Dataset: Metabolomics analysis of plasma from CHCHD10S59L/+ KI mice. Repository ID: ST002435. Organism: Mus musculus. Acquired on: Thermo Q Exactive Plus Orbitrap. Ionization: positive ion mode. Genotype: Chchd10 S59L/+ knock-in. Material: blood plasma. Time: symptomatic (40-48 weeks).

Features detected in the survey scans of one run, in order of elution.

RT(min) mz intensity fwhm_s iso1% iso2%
2.41 305.158 3.4e5 4 - -
2.41 347.125 3.0e5 14 - -
2.41 140.992 3.0e5 7 - -
2.41 298.116 1.2e6 5 - -
2.41 226.045 3.8e5 5 - -
2.41 143.086 3.4e5 7 - -
2.41 116.062 3.3e5 3 - -
2.41 191.044 8.1e5 8 - -
2.41 151.116 6.4e5 30 - -
2.41 153.070 5.2e5 7 - -
2.41 287.161 3.9e5 8 - -
2.42 166.073 1.4e6 5 - -
2.42 85.029 8.9e5 1 - -
2.42 151.031 8.6e5 8 - -
2.42 129.070 4.5e5 7 - -
2.42 67.055 3.6e5 6 - -
2.42 315.192 1.5e6 5 20 -
2.42 182.063 1.1e6 6 - -
2.42 141.010 7.5e5 9 - -
2.42 128.062 6.3e5 7 - -
2.42 167.008 5.6e5 7 - -
2.42 344.194 3.7e5 5 - -
2.42 634.153 3.4e5 7 42 -
2.43 257.114 5.7e5 6 - -
2.43 138.092 4.4e5 5 - -
2.43 275.994 4.1e5 12 - -
2.43 369.131 3.6e5 5 - -
2.43 219.027 9.2e5 6 - -
2.43 224.173 6.5e5 7 - -
2.43 235.072 5.2e5 5 - -
2.43 651.187 3.9e5 9 - -
2.43 223.989 3.5e5 32 - -
2.43 312.167 3.3e5 5 - -
2.44 244.080 1.2e6 7 - -
2.44 217.061 6.4e5 4 - -
2.44 162.055 3.6e5 4 - -
2.44 177.096 3.2e5 1 - -
2.45 650.184 9.5e5 7 - -
2.45 423.432 4.7e5 4 36 -
2.45 377.207 1.7e6 10 - -
